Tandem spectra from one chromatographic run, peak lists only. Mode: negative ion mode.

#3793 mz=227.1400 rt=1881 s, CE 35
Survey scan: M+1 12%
mz_array: [209.1599, 183.0870, 181.1232, 155.0130, 130.0202, 113.9668, 84.0182]
intensity_array: [8, 100, 5, 3, 27, 34, 2]

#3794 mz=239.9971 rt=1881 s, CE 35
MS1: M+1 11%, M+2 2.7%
mz_array: [159.9906]
intensity_array: [100]

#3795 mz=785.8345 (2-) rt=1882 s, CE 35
mz_array: [1282.6008, 1281.4552, 990.4631, 777.0771, 764.5468, 763.9374, 641.0043, 640.3819, 618.8393, 290.1755]
intensity_array: [38, 100, 6, 4, 7, 18, 37, 91, 4, 26]

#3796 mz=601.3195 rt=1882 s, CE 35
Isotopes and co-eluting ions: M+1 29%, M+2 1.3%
mz_array: [583.3057, 565.3842, 563.4205, 472.3959, 454.3297]
intensity_array: [100, 3, 2, 5, 4]

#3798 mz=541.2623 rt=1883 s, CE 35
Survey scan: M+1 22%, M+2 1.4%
mz_array: [497.4535, 412.2939, 394.3242, 371.2875, 366.2531, 351.3841, 311.2816, 284.1355, 266.0615]
intensity_array: [3, 100, 17, 2, 12, 3, 6, 5, 3]

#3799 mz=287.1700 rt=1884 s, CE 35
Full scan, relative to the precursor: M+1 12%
mz_array: [270.2102, 245.2270, 227.1251, 209.0562, 201.1773, 173.1140]
intensity_array: [10, 100, 13, 7, 5, 3]

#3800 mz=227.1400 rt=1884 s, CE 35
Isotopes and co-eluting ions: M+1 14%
mz_array: [209.0691, 183.0863, 181.0611, 155.0739, 130.0686, 114.0220, 83.9463]
intensity_array: [7, 100, 4, 3, 28, 25, 2]

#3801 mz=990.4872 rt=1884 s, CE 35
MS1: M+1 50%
mz_array: [946.4916, 889.4204, 607.4778, 563.5077]
intensity_array: [100, 5, 20, 36]

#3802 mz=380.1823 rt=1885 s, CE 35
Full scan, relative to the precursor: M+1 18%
mz_array: [362.2206, 336.2226, 292.2572, 180.0219, 163.0221]
intensity_array: [9, 100, 10, 31, 3]

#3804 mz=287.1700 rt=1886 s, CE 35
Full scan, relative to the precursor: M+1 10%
mz_array: [270.2574, 245.1345, 243.2727, 227.1506, 209.1203, 201.2267, 173.0467]
intensity_array: [12, 100, 2, 16, 6, 5, 3]

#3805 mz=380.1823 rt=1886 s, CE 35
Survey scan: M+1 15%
mz_array: [362.2425, 336.2266, 292.1892, 180.0532, 163.0714]
intensity_array: [8, 100, 8, 34, 3]

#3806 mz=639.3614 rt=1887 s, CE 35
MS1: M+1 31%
mz_array: [621.5643, 595.5606, 398.2238, 394.4737, 359.2860, 261.1439, 240.2275, 233.1901, 232.1418, 188.2080]
intensity_array: [8, 15, 19, 10, 11, 100, 17, 10, 14, 8]

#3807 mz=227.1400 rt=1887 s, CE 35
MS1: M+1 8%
mz_array: [209.0851, 183.0925, 181.1478, 155.1307, 130.0108, 113.9499, 113.0238]
intensity_array: [6, 100, 6, 2, 29, 20, 2]

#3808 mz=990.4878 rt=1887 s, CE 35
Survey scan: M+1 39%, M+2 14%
mz_array: [946.5184, 607.3248, 563.4938, 391.7072]
intensity_array: [100, 9, 29, 4]

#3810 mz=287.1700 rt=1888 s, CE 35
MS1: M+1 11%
mz_array: [270.1588, 245.1450, 243.1548, 227.1603, 209.1361, 201.2032]
intensity_array: [12, 100, 3, 15, 6, 6]

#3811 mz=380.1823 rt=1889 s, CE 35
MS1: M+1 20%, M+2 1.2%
mz_array: [362.1579, 336.1995, 292.2462, 199.1148, 179.9738, 162.9633]
intensity_array: [8, 100, 9, 2, 31, 2]

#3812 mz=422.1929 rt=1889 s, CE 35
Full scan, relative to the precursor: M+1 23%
mz_array: [404.2710, 378.3007, 293.1758, 223.1530, 180.0972, 146.0885, 128.0341]
intensity_array: [4, 9, 100, 13, 7, 2, 9]

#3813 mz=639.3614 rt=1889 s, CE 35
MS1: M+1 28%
mz_array: [595.4951, 398.4157, 394.3335, 359.2355, 354.2666, 261.1318, 240.2129, 233.0766, 232.1591, 188.1451]
intensity_array: [17, 9, 10, 15, 7, 100, 18, 14, 15, 7]

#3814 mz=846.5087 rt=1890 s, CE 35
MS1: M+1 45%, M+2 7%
mz_array: [802.5446]
intensity_array: [100]

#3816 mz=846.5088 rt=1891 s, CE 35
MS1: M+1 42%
mz_array: [802.5190]
intensity_array: [100]

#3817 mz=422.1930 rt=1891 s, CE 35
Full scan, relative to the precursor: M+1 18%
mz_array: [404.3379, 378.3427, 293.2283, 223.0950, 180.0207, 145.9265, 127.9322]
intensity_array: [3, 7, 100, 14, 7, 2, 8]

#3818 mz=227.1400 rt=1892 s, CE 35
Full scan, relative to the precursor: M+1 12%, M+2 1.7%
mz_array: [185.1058, 130.0082]
intensity_array: [100, 37]

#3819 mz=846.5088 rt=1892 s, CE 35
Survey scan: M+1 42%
mz_array: [803.6472, 802.5386]
intensity_array: [50, 100]

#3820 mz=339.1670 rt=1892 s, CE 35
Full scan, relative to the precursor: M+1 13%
mz_array: [321.1490, 309.2205, 295.1875, 277.2040, 249.1891, 232.0793, 227.1723, 188.0558, 154.0501, 136.9694]
intensity_array: [15, 3, 9, 12, 5, 26, 16, 7, 100, 3]

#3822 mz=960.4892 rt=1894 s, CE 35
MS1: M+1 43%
mz_array: [943.5737, 942.5345, 930.5177, 912.4461, 693.4313, 574.4216, 539.4333, 534.4110, 442.3870, 420.3181]
intensity_array: [15, 76, 100, 14, 9, 13, 16, 7, 14, 27]

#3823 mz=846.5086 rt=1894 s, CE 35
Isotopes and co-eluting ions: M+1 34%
mz_array: [802.6036]
intensity_array: [100]

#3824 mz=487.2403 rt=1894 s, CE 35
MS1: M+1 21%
mz_array: [469.2773, 358.2474, 340.2337, 227.0831, 223.1198]
intensity_array: [100, 56, 32, 5, 4]

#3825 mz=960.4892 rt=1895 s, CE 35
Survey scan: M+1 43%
mz_array: [943.5014, 942.5707, 931.6593, 930.5641, 912.5380, 574.3172, 556.3491, 539.3712, 442.3131, 420.3330]
intensity_array: [76, 78, 53, 100, 15, 17, 12, 20, 14, 35]

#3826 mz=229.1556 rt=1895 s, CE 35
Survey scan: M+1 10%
mz_array: [185.1285, 129.9957]
intensity_array: [100, 33]

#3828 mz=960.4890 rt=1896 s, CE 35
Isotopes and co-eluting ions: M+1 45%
mz_array: [943.5020, 942.4817, 930.5429, 912.4779, 693.4684, 574.3473, 556.4642, 539.4175, 442.3035, 420.3643]
intensity_array: [16, 65, 100, 13, 7, 14, 7, 13, 10, 28]

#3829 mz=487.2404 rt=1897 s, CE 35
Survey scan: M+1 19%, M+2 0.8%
mz_array: [469.2864, 358.3163, 340.2650, 227.1618, 223.1448]
intensity_array: [100, 54, 35, 3, 2]

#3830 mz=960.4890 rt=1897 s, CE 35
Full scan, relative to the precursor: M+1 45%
mz_array: [943.4851, 942.5064, 931.5439, 930.5678, 912.5305, 574.3611, 539.2634, 522.3711, 442.3329, 420.3467]
intensity_array: [79, 87, 55, 100, 16, 18, 21, 12, 15, 37]

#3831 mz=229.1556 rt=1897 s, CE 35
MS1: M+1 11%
mz_array: [185.1633, 129.9950]
intensity_array: [100, 34]

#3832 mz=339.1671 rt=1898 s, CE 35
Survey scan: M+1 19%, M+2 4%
mz_array: [321.1171, 295.2384, 277.2528, 249.2274, 232.1053, 227.1200, 188.1345, 184.1038, 153.9731, 136.9551]
intensity_array: [13, 9, 8, 3, 29, 6, 8, 3, 100, 3]

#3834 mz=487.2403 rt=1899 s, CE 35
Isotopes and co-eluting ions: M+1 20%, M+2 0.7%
mz_array: [469.2804, 358.2537, 340.3372, 227.1357]
intensity_array: [100, 58, 35, 2]

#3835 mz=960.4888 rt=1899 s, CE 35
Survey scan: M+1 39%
mz_array: [943.5728, 942.5019, 930.5176, 912.5214, 693.4701, 574.3014, 556.4043, 539.4644, 442.3381, 420.3351]
intensity_array: [16, 69, 100, 9, 8, 11, 6, 13, 10, 23]

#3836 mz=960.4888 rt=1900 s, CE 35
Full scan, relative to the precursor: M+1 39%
mz_array: [944.5356, 943.4759, 942.5068, 931.5101, 930.5630, 912.5055, 574.3251, 539.3604, 442.2899, 420.3164]
intensity_array: [10, 81, 75, 43, 100, 13, 13, 17, 14, 31]

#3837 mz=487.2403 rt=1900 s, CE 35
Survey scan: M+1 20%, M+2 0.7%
mz_array: [470.3669, 469.3206, 359.3759, 358.2881, 341.3752, 340.2749]
intensity_array: [32, 100, 13, 56, 8, 30]

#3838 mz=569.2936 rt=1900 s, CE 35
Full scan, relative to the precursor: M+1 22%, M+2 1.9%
mz_array: [552.2401, 551.3425, 533.3777, 454.3029, 440.4536, 436.2958, 418.3222, 340.1788]
intensity_array: [7, 100, 5, 95, 5, 40, 2, 3]

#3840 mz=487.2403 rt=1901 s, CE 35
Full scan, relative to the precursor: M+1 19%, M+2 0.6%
mz_array: [470.3342, 469.3607, 359.3101, 358.3175, 341.3110, 340.2908]
intensity_array: [25, 100, 11, 51, 7, 28]

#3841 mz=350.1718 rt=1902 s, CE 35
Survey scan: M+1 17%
mz_array: [306.2433, 275.2048, 200.1779]
intensity_array: [42, 100, 3]

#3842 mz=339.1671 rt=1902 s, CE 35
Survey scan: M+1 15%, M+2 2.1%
mz_array: [321.1383, 295.2424, 277.2468, 249.1852, 232.0569, 227.1743, 223.0916, 188.1737, 153.9819, 136.9320]
intensity_array: [14, 11, 10, 4, 29, 3, 3, 11, 100, 3]

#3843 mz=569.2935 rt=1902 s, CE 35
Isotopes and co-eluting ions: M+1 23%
mz_array: [552.4508, 551.3048, 533.3221, 525.3865, 454.3514, 440.4132, 436.3354, 418.3393]
intensity_array: [3, 97, 5, 2, 100, 4, 37, 3]

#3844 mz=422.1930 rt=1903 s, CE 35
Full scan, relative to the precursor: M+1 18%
mz_array: [404.3609, 378.3672, 293.2177, 223.1872, 180.0689, 127.9841]
intensity_array: [2, 4, 100, 11, 8, 8]

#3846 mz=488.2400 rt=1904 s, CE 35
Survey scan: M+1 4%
mz_array: [470.3656, 469.3052, 359.2836, 358.2909, 341.3902, 340.3164]
intensity_array: [25, 100, 10, 50, 6, 28]

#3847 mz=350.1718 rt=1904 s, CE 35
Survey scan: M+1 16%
mz_array: [306.2305, 275.2646, 200.2212, 167.1217]
intensity_array: [39, 100, 2, 2]

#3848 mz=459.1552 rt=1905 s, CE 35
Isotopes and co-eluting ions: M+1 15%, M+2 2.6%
mz_array: [415.3861, 330.1667, 259.1449, 199.1416]
intensity_array: [3, 100, 4, 5]

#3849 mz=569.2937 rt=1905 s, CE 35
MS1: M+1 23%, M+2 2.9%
mz_array: [552.2766, 551.3499, 533.2785, 454.3196, 440.4596, 436.3301, 418.4261, 340.2260]
intensity_array: [6, 93, 7, 100, 3, 33, 3, 3]

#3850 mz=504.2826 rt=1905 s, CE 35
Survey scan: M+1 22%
mz_array: [486.3649, 468.2275, 466.4009, 460.3609, 389.2780, 345.3814, 259.2255, 209.1609, 179.0343]
intensity_array: [7, 3, 3, 3, 100, 5, 8, 16, 39]

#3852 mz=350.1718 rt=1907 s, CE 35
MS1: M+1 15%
mz_array: [306.2825, 275.1573, 200.0887]
intensity_array: [44, 100, 4]

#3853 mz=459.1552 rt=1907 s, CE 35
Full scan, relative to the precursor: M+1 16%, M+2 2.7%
mz_array: [415.3794, 330.1815, 259.1305, 199.1400]
intensity_array: [3, 100, 3, 4]

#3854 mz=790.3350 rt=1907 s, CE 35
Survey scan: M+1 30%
mz_array: [773.4356, 772.5712, 771.5941, 727.5126, 407.2615, 290.2103]
intensity_array: [2, 3, 6, 3, 100, 4]

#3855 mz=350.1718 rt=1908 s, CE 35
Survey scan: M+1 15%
mz_array: [307.2307, 306.2109, 276.1756, 275.1658]
intensity_array: [9, 37, 22, 100]

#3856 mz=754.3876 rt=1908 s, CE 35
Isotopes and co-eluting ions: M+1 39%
mz_array: [737.5400, 736.4584, 719.5098, 639.5145]
intensity_array: [3, 67, 100, 8]

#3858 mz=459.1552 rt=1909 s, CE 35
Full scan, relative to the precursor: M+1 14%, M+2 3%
mz_array: [415.3309, 330.1451, 259.0849, 199.0314]
intensity_array: [3, 100, 3, 4]

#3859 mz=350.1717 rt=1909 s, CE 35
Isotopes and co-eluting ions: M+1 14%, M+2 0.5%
mz_array: [307.2230, 306.2305, 276.2467, 275.1898, 200.1856]
intensity_array: [8, 34, 18, 100, 4]

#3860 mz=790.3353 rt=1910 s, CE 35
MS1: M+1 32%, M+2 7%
mz_array: [772.4120, 771.6102, 408.2368, 407.1973, 290.1466]
intensity_array: [5, 6, 2, 100, 5]

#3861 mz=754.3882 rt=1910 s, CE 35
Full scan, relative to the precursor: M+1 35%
mz_array: [737.4591, 736.4634, 719.4213, 639.4824]
intensity_array: [5, 72, 100, 7]

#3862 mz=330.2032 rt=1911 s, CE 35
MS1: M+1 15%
mz_array: [312.2691, 287.2180, 286.1962, 258.2121, 199.0454, 184.1230, 166.0863, 145.0190, 130.0364]
intensity_array: [9, 2, 14, 4, 2, 28, 11, 100, 2]

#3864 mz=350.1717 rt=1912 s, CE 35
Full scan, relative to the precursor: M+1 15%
mz_array: [307.2625, 306.1964, 276.1857, 275.2010]
intensity_array: [7, 36, 17, 100]

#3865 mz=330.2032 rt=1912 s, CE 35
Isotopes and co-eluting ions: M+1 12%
mz_array: [312.2955, 286.2672, 268.2689, 258.1910, 214.1916, 184.1043, 166.0552, 148.0639, 145.0821, 130.0690]
intensity_array: [8, 14, 3, 5, 6, 22, 9, 4, 100, 3]

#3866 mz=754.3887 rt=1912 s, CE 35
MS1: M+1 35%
mz_array: [737.4807, 736.4271, 719.5040, 639.5278]
intensity_array: [6, 73, 100, 11]

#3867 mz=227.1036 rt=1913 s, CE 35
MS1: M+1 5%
mz_array: [183.0914]
intensity_array: [100]

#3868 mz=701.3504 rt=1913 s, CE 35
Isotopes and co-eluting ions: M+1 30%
mz_array: [683.2134, 350.2148, 348.1845, 274.9943]
intensity_array: [4, 100, 3, 4]

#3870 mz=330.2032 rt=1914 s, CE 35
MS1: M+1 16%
mz_array: [312.3229, 286.2168, 258.2026, 214.2543, 184.0621, 181.0232, 166.0161, 148.0269, 145.0100, 130.0570]
intensity_array: [5, 16, 6, 6, 27, 3, 8, 3, 100, 3]

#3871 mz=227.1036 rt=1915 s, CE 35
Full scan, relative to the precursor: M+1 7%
mz_array: [183.0680]
intensity_array: [100]

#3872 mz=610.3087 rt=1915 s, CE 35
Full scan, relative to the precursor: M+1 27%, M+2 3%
mz_array: [592.7422, 566.4221, 521.4774, 352.1373, 350.3513, 349.1123, 306.2017, 284.0230, 281.3066, 259.1947]
intensity_array: [8, 4, 4, 3, 100, 3, 4, 4, 4, 40]

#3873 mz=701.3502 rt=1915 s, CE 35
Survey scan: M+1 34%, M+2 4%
mz_array: [682.3894, 657.3254, 350.1908, 275.2926]
intensity_array: [4, 7, 100, 4]

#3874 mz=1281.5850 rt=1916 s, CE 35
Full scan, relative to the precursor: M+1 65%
mz_array: [1263.5430, 1237.5292, 1193.5164, 1085.4490, 990.4751, 972.6899, 946.5131, 794.4612, 607.3708, 563.3833]
intensity_array: [7, 8, 2, 2, 100, 3, 13, 3, 3, 2]

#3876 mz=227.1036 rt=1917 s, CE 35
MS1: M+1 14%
mz_array: [183.0610]
intensity_array: [100]

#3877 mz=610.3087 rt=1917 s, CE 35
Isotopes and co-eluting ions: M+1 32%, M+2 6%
mz_array: [593.4320, 592.6910, 586.7929, 566.2996, 565.3428, 564.0494, 521.3527, 495.4974, 350.3235, 259.1375]
intensity_array: [7, 17, 4, 4, 4, 4, 4, 5, 100, 45]

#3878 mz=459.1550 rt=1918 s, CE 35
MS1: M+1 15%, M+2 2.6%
mz_array: [415.3733, 331.1605, 330.2002, 259.1330, 199.1114]
intensity_array: [3, 15, 100, 4, 5]

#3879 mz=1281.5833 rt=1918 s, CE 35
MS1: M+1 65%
mz_array: [1263.4858, 1237.4957, 1193.7434, 1085.4899, 990.5045, 946.5251, 794.4351, 607.4048, 563.4039]
intensity_array: [11, 8, 2, 2, 100, 13, 2, 3, 2]

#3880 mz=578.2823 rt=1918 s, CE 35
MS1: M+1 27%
mz_array: [560.4137, 543.4244, 350.2035]
intensity_array: [5, 2, 100]

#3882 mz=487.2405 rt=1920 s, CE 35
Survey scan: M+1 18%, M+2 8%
mz_array: [469.3871, 468.5085, 358.2344, 340.2293, 259.1553]
intensity_array: [100, 13, 55, 31, 12]

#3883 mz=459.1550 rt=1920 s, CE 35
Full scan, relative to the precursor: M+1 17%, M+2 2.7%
mz_array: [415.2886, 331.1492, 330.2057, 259.1967, 199.1287]
intensity_array: [5, 15, 100, 4, 6]

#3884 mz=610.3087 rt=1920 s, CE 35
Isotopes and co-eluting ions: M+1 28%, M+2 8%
mz_array: [601.8456, 593.3954, 592.7389, 566.5376, 565.6075, 547.4891, 521.3466, 382.2589, 350.2713, 259.1784]
intensity_array: [10, 29, 26, 5, 13, 9, 12, 12, 100, 66]

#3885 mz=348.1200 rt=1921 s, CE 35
mz_array: [330.2531, 304.2559, 276.1517, 259.1883, 241.1897, 202.0078, 199.0698, 148.0244, 127.9515, 127.0091]
intensity_array: [4, 8, 3, 8, 4, 4, 100, 23, 10, 4]

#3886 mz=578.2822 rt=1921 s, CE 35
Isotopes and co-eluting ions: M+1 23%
mz_array: [560.4490, 543.3996, 542.4921, 532.0540, 488.4949, 350.1982, 316.9912]
intensity_array: [9, 2, 2, 3, 2, 100, 2]

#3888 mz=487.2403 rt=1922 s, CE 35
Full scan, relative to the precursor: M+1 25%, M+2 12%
mz_array: [469.3936, 468.3809, 358.3220, 355.2778, 340.3343, 259.0939, 241.0586, 223.0506]
intensity_array: [100, 28, 55, 7, 30, 11, 3, 2]

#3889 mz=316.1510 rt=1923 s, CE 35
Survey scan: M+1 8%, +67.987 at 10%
mz_array: [298.1396, 272.1500, 227.2194, 199.0454, 128.0542, 127.0056, 115.9503]
intensity_array: [24, 4, 4, 100, 9, 6, 6]

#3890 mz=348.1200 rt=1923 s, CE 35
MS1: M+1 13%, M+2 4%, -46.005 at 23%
mz_array: [304.2376, 300.1767, 272.9601, 259.1238, 241.2374, 202.1014, 199.0191, 147.9685, 127.9699, 126.9164]
intensity_array: [9, 4, 4, 7, 4, 4, 100, 23, 10, 5]

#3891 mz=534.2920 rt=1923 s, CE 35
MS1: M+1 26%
mz_array: [516.4435, 472.3936, 403.2881, 369.3581, 351.3224, 292.2902, 275.1604, 258.2032, 257.0367, 238.1219]
intensity_array: [100, 3, 3, 17, 4, 3, 2, 3, 4, 6]

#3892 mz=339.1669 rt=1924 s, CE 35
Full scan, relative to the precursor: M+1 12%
mz_array: [321.2307, 309.2081, 295.1924, 277.1515, 249.1431, 232.1149, 227.1910, 188.0715, 154.0572, 137.0385]
intensity_array: [13, 4, 9, 7, 9, 29, 7, 8, 100, 3]

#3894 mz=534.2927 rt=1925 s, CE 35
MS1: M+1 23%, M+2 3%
mz_array: [516.3444, 472.4844, 403.3167, 369.3945, 258.2484, 257.1550, 238.2049, 195.1550]
intensity_array: [100, 3, 3, 20, 4, 2, 5, 2]

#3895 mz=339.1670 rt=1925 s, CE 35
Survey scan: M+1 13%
mz_array: [321.0764, 309.2450, 295.2817, 277.2014, 249.0584, 232.0988, 227.0355, 188.1362, 154.0071, 136.9886]
intensity_array: [10, 6, 9, 4, 6, 27, 5, 8, 100, 4]

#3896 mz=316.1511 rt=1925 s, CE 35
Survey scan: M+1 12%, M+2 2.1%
mz_array: [298.1967, 272.1685, 227.0724, 199.1152, 128.0081, 126.9527, 115.9973]
intensity_array: [14, 3, 5, 100, 7, 5, 6]

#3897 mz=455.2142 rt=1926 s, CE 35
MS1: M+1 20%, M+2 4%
mz_array: [227.0874, 183.0938]
intensity_array: [100, 7]

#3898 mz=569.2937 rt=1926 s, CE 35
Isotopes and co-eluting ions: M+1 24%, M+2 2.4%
mz_array: [552.3007, 551.3459, 533.2250, 454.3257, 440.5395, 436.3480, 341.2516, 340.1063, 281.1535, 228.2065]
intensity_array: [6, 100, 4, 95, 3, 34, 4, 3, 4, 3]

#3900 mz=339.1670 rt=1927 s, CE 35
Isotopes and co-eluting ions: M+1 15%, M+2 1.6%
mz_array: [321.1449, 309.1985, 295.2309, 277.2255, 249.1502, 232.0379, 227.0518, 188.1646, 154.0978, 136.9877]
intensity_array: [8, 6, 9, 5, 6, 28, 3, 7, 100, 4]

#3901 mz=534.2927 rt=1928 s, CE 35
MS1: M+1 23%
mz_array: [516.3316, 472.4039, 403.2956, 369.3369, 351.2910, 292.2540, 275.0946, 258.1712, 257.1005, 238.2708]
intensity_array: [100, 4, 3, 20, 3, 3, 3, 4, 2, 6]

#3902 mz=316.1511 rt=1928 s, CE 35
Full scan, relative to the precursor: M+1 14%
mz_array: [298.1470, 272.1820, 244.2151, 227.1262, 199.0075, 127.9333, 126.9964, 116.0003]
intensity_array: [13, 3, 2, 5, 100, 9, 5, 4]

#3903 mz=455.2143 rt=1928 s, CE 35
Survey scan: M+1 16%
mz_array: [437.3752, 227.0602, 183.1822]
intensity_array: [2, 100, 6]

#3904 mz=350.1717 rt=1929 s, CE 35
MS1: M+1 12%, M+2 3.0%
mz_array: [332.2152, 306.2913, 304.2046, 287.1819, 275.2248, 200.0738, 199.1547, 180.0739]
intensity_array: [3, 38, 3, 7, 100, 5, 3, 2]

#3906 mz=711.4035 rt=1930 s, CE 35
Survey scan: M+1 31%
mz_array: [667.5759, 582.5536, 484.3870, 469.4304, 451.4474, 340.3234, 323.3194]
intensity_array: [2, 100, 2, 3, 5, 6, 3]

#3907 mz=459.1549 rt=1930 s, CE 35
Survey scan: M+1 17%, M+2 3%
mz_array: [442.3133, 441.3094, 423.4015, 415.3349, 330.1607, 259.0414, 199.1223]
intensity_array: [3, 11, 2, 9, 100, 4, 4]

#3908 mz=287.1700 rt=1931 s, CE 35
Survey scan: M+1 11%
mz_array: [270.1516, 257.2202, 245.1659, 243.1522, 227.1577, 209.0566, 201.2403, 173.0792]
intensity_array: [12, 5, 100, 3, 14, 6, 6, 2]

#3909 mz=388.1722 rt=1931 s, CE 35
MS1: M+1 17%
mz_array: [370.2218, 369.2437, 352.1500, 308.1913, 259.1293, 257.1736, 256.2469, 241.1332, 239.1236, 127.9142]
intensity_array: [34, 3, 19, 4, 3, 7, 3, 100, 7, 14]

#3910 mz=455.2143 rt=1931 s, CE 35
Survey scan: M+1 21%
mz_array: [365.2916, 227.1049, 183.1855]
intensity_array: [4, 100, 6]

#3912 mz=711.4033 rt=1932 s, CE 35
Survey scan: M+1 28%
mz_array: [582.4407, 469.4658, 451.3542, 355.4004, 340.3239, 323.3280]
intensity_array: [100, 3, 5, 2, 6, 2]

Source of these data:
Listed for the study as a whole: food metagenome, blank sample
Instrument: LTQ-FT (Thermo Fisher Scientific)
This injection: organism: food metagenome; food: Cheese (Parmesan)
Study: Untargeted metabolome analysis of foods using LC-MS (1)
